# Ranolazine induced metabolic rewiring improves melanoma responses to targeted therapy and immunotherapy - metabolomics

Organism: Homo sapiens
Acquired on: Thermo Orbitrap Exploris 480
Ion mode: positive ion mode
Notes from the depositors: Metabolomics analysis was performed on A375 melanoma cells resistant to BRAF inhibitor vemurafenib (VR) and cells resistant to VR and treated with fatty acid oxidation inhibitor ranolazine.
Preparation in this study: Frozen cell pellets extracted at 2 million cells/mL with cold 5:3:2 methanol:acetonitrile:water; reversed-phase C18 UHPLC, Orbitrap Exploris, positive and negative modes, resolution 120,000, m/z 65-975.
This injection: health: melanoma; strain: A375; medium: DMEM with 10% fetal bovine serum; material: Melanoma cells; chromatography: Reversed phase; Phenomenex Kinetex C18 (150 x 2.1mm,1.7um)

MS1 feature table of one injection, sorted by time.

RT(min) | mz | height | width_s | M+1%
0.94 | 171.101 | 5.1e4 | 2 | -
0.94 | 322.077 | 2.1e5 | 9 | -
0.94 | 165.055 | 1.1e5 | 6 | -
0.95 | 99.014 | 1.1e5 | 1 | -
0.95 | 159.102 | 4.1e4 | 17 | -
0.96 | 157.086 | 5.0e4 | 2 | -
0.96 | 183.988 | 3.7e4 | 6 | -
0.96 | 88.023 | 5.0e4 | 4 | -
0.96 | 83.039 | 3.9e4 | 5 | -
0.97 | 270.279 | 1.8e5 | 86 | -
0.97 | 168.013 | 1.1e5 | 14 | -
0.97 | 126.972 | 8.0e4 | 45 | -
0.98 | 359.316 | 1.7e5 | 60 | -
0.98 | 113.060 | 9.0e4 | 64 | -
0.99 | 83.517 | 4.4e4 | 39 | -
0.99 | 128.951 | 4.4e4 | 58 | -
0.99 | 157.084 | 3.7e4 | 7 | -
1.00 | 90.008 | 1.2e5 | 3 | -
1.00 | 116.524 | 4.6e4 | 30 | -
1.00 | 269.088 | 1.0e5 | 4 | -
1.00 | 284.099 | 8.6e4 | 4 | -
1.01 | 332.288 | 8.5e4 | 61 | -
1.01 | 291.070 | 6.1e4 | 4 | -
1.01 | 110.522 | 7.1e4 | 3 | -
1.01 | 111.520 | 4.0e4 | 12 | -
1.02 | 253.216 | 9.8e4 | 79 | -
1.03 | 313.274 | 1.4e5 | 68 | -
1.03 | 99.014 | 1.3e5 | 3 | -
1.03 | 90.008 | 1.1e5 | 2 | -
1.03 | 129.055 | 4.6e4 | 56 | -
1.03 | 185.117 | 4.2e4 | 36 | -
1.03 | 267.196 | 3.9e4 | 45 | -
1.03 | 113.017 | 3.7e4 | 3 | -
1.04 | 90.008 | 1.2e5 | 2 | -
1.05 | 73.532 | 3.6e5 | 56 | -
1.05 | 129.066 | 8.7e4 | 65 | -
1.05 | 271.283 | 4.0e4 | 66 | -
1.06 | 162.058 | 8.2e4 | 12 | -
1.06 | 341.305 | 5.1e4 | 62 | -
1.06 | 99.034 | 5.0e4 | 12 | -
1.07 | 153.998 | 7.4e4 | 15 | -
1.07 | 239.201 | 4.8e4 | 71 | -
1.07 | 104.071 | 7.6e4 | 78 | -
1.07 | 227.410 | 7.2e4 | 3 | -
1.08 | 403.219 | 5.6e4 | 30 | -
1.08 | 90.008 | 1.2e5 | 3 | -
1.09 | 110.522 | 8.1e4 | 7 | -
1.09 | 83.536 | 9.6e4 | 50 | -
1.10 | 157.086 | 5.1e4 | 7 | -
1.11 | 171.102 | 6.1e4 | 15 | -
1.11 | 90.008 | 1.3e5 | 4 | -
1.12 | 125.986 | 3.5e5 | 59 | -
1.12 | 99.014 | 1.3e5 | 2 | -
1.12 | 88.023 | 5.3e4 | 6 | -
1.12 | 370.355 | 3.9e4 | 57 | -
1.13 | 102.034 | 6.7e5 | 64 | -
1.13 | 91.028 | 1.7e5 | 48 | -
1.14 | 72.044 | 4.5e4 | 63 | -
1.14 | 119.086 | 7.5e5 | 68 | -
1.14 | 84.081 | 3.1e5 | 18 | -
1.15 | 111.522 | 4.5e4 | 15 | -
1.15 | 113.017 | 3.9e4 | 12 | -
1.16 | 94.045 | 2.6e5 | 63 | -
1.16 | 185.154 | 6.1e4 | 62 | -
1.17 | 154.967 | 7.4e4 | 51 | -
1.17 | 167.999 | 5.2e4 | 50 | -
1.17 | 110.522 | 8.9e4 | 1 | -
1.18 | 145.035 | 1.2e5 | 51 | -
1.18 | 126.055 | 4.6e4 | 68 | -
1.18 | 111.968 | 4.4e4 | 57 | -
1.18 | 131.082 | 8.2e4 | 53 | -
1.18 | 85.065 | 5.8e4 | 36 | -
1.19 | 166.084 | 6.9e4 | 20 | -
1.19 | 90.008 | 1.5e5 | 4 | -
1.20 | 99.512 | 4.8e5 | 3 | -
1.20 | 241.216 | 8.5e4 | 72 | -
1.20 | 111.039 | 6.3e4 | 16 | -
1.21 | 157.086 | 5.8e4 | 7 | -
1.21 | 171.102 | 5.0e4 | 8 | -
1.21 | 95.044 | 4.3e4 | 25 | -
1.22 | 171.993 | 1.4e5 | 48 | -
1.22 | 110.522 | 8.1e4 | 3 | -
1.22 | 71.029 | 5.7e4 | 27 | -
1.23 | 88.023 | 4.8e4 | 2 | -
1.23 | 223.169 | 3.9e4 | 27 | -
1.23 | 101.096 | 1.4e5 | 54 | -
1.23 | 69.070 | 7.3e4 | 49 | -
1.23 | 360.319 | 4.5e4 | 55 | -
1.23 | 185.117 | 4.4e4 | 16 | -
1.23 | 179.990 | 4.2e4 | 33 | -
1.24 | 256.235 | 5.4e4 | 60 | -
1.25 | 90.008 | 1.4e5 | 3 | -
1.25 | 84.028 | 5.4e4 | 30 | -
1.25 | 74.032 | 4.7e4 | 22 | -
1.25 | 157.086 | 4.3e4 | 2 | -
1.25 | 149.953 | 3.8e4 | 52 | -
1.25 | 173.030 | 6.3e4 | 55 | -
1.25 | 314.277 | 4.5e4 | 26 | -
1.25 | 269.248 | 1.0e5 | 73 | -
1.25 | 143.997 | 7.7e4 | 47 | -
1.25 | 105.016 | 4.2e4 | 5 | -
1.26 | 83.038 | 9.4e4 | 46 | -
1.26 | 110.522 | 7.8e4 | 2 | -
1.26 | 88.023 | 6.6e4 | 2 | -
1.26 | 157.086 | 5.1e4 | 1 | -
1.27 | 90.008 | 1.3e5 | 2 | -
1.28 | 96.553 | 6.8e4 | 41 | -
1.28 | 157.086 | 6.0e4 | 4 | -
1.28 | 110.522 | 5.7e4 | 1 | -
1.29 | 99.014 | 1.2e5 | 5 | -
1.30 | 83.086 | 7.5e4 | 59 | -
1.30 | 110.522 | 6.8e4 | 2 | -
1.30 | 88.023 | 5.3e4 | 1 | -
1.30 | 73.065 | 9.4e4 | 38 | -
1.30 | 87.044 | 5.7e4 | 55 | -
1.30 | 269.284 | 4.6e4 | 52 | -
1.31 | 118.050 | 5.0e4 | 73 | -
1.32 | 227.201 | 6.7e4 | 71 | -
1.32 | 85.029 | 3.9e4 | 55 | -
1.32 | 75.055 | 9.2e4 | 57 | -
1.33 | 132.121 | 6.2e4 | 60 | -
1.33 | 90.008 | 1.4e5 | 6 | -
1.33 | 110.522 | 7.3e4 | 4 | -
1.33 | 102.553 | 5.0e4 | 39 | -
1.34 | 171.102 | 5.5e4 | 6 | -
1.34 | 151.035 | 1.1e5 | 59 | -
1.34 | 224.063 | 5.3e4 | 48 | -
1.34 | 208.131 | 4.3e4 | 43 | -
1.34 | 111.522 | 4.0e4 | 3 | -
1.34 | 82.022 | 1.0e5 | 50 | -
1.34 | 88.023 | 5.6e4 | 3 | -
1.35 | 87.004 | 1.2e5 | 31 | -
1.35 | 157.122 | 7.4e4 | 71 | -
1.35 | 225.185 | 5.0e4 | 72 | -
1.35 | 104.542 | 2.4e5 | 55 | -
1.35 | 124.039 | 8.3e4 | 79 | -
1.35 | 155.082 | 5.7e4 | 72 | -
1.36 | 135.081 | 7.5e4 | 57 | -
1.38 | 70.013 | 7.3e5 | 53 | -
1.38 | 87.081 | 2.9e5 | 47 | -
1.38 | 299.079 | 1.3e5 | 47 | -
1.38 | 403.219 | 4.2e4 | 6 | -
1.39 | 606.920 | 7.7e4 | 37 | -
1.39 | 284.266 | 7.2e4 | 72 | -
1.39 | 88.023 | 5.7e4 | 1 | -
1.39 | 157.086 | 5.5e4 | 3 | -
1.39 | 110.522 | 5.3e4 | 1 | -
1.39 | 180.990 | 4.4e4 | 58 | -
1.39 | 99.531 | 2.3e5 | 54 | -
1.39 | 123.040 | 4.2e4 | 60 | -
1.40 | 331.284 | 3.9e5 | 65 | -
1.40 | 99.014 | 1.3e5 | 4 | -
1.40 | 265.253 | 6.5e4 | 65 | -
1.40 | 97.991 | 5.4e4 | 51 | -
1.41 | 110.522 | 6.5e4 | 2 | -
1.41 | 74.032 | 3.8e4 | 24 | -
1.42 | 445.120 | 9.2e4 | 58 | -
1.42 | 120.089 | 8.1e4 | 59 | -
1.42 | 209.154 | 4.0e4 | 62 | -
1.42 | 121.966 | 3.8e4 | 36 | -
1.43 | 194.115 | 3.7e5 | 12 | -
1.43 | 110.542 | 1.4e5 | 53 | -
1.43 | 132.004 | 8.4e4 | 52 | -
1.43 | 99.034 | 4.7e4 | 15 | -
1.43 | 131.118 | 9.1e5 | 71 | -
1.43 | 150.014 | 8.9e4 | 52 | -
1.43 | 88.023 | 6.2e4 | 3 | -
1.43 | 157.086 | 5.5e4 | 3 | -
1.43 | 171.101 | 4.5e4 | 2 | -
1.43 | 120.081 | 2.6e5 | 23 | -
1.43 | 173.128 | 9.6e4 | 75 | -
1.44 | 90.008 | 1.3e5 | 4 | -
1.44 | 82.537 | 7.5e5 | 58 | -
1.44 | 77.999 | 1.5e5 | 58 | -
1.44 | 99.014 | 1.4e5 | 4 | -
1.44 | 84.960 | 4.0e4 | 56 | -
1.45 | 79.018 | 5.2e5 | 50 | -
1.45 | 223.064 | 3.3e5 | 50 | -
1.45 | 299.062 | 2.3e5 | 50 | -
1.45 | 281.051 | 9.8e4 | 48 | -
1.45 | 185.116 | 4.3e4 | 8 | -
1.46 | 171.101 | 6.1e4 | 3 | -
1.46 | 143.070 | 5.4e4 | 61 | -
1.46 | 209.092 | 6.7e4 | 8 | -
1.46 | 102.013 | 4.5e4 | 52 | -
1.47 | 157.086 | 5.3e4 | 2 | -
1.47 | 251.201 | 3.7e4 | 58 | -
1.47 | 74.531 | 5.0e4 | 4 | -
1.48 | 88.023 | 7.1e4 | 4 | -
1.48 | 289.966 | 4.2e4 | 32 | -
1.48 | 235.206 | 3.9e4 | 49 | -
1.49 | 157.097 | 1.6e5 | 82 | -
1.49 | 128.019 | 4.0e4 | 53 | -
1.50 | 93.034 | 7.2e4 | 26 | -
1.50 | 213.185 | 5.6e4 | 65 | -
1.50 | 185.117 | 3.7e4 | 12 | -
1.50 | 536.166 | 3.7e4 | 26 | -
1.50 | 99.014 | 1.6e5 | 3 | -
1.50 | 148.977 | 6.7e4 | 45 | -
1.51 | 121.065 | 6.4e5 | 57 | -
